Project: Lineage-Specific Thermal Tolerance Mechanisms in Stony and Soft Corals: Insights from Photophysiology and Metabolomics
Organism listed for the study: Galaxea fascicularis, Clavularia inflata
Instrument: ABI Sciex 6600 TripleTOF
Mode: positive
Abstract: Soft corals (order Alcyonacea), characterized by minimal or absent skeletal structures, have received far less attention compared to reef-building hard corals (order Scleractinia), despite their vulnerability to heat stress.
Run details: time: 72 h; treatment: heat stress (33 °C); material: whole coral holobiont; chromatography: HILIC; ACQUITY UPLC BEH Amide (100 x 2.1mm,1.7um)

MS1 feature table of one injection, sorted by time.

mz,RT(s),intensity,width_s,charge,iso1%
256.086,263,4.7e6,4,-,-
196.073,263,4.6e6,4,1,18
112.112,263,2.6e6,5,-,-
337.210,263,2.2e6,3,-,-
102.055,263,1.9e6,6,-,-
281.135,263,1.8e6,3,-,-
140.107,263,1.8e6,5,-,-
74.071,263,1.2e6,4,-,-
258.119,263,1.2e6,3,-,-
120.081,263,1.2e6,7,-,-
398.097,263,9.5e5,5,-,-
382.120,263,9.4e5,3,-,-
72.044,263,8.8e5,5,-,-
287.208,264,1.1e7,3,1,11
216.171,264,1.2e6,4,-,-
301.026,264,8.0e5,20,-,-
251.179,265,6.4e6,4,-,-
198.079,265,6.3e6,3,-,-
112.087,265,5.9e6,3,-,-
279.174,265,5.3e6,4,-,-
274.274,265,2.9e6,3,-,-
433.270,265,2.6e6,3,-,-
271.169,265,2.5e6,5,-,-
285.221,265,2.5e6,5,-,-
397.199,265,2.1e6,3,-,-
665.267,265,1.6e6,9,-,-
301.216,265,1.2e6,3,-,-
679.283,265,1.1e6,23,-,-
70.065,265,3.4e6,5,-,-
206.077,265,2.4e6,63,-,-
94.065,266,4.8e6,6,-,-
137.063,266,2.3e6,3,-,-
247.004,266,8.7e5,64,-,-
162.112,267,4.5e6,3,-,-
104.107,267,7.7e6,3,-,-
162.076,267,2.2e6,5,-,-
83.060,268,6.9e6,6,-,-
101.071,268,2.5e6,10,-,-
195.124,268,2.0e6,3,-,-
104.053,268,1.5e6,3,-,-
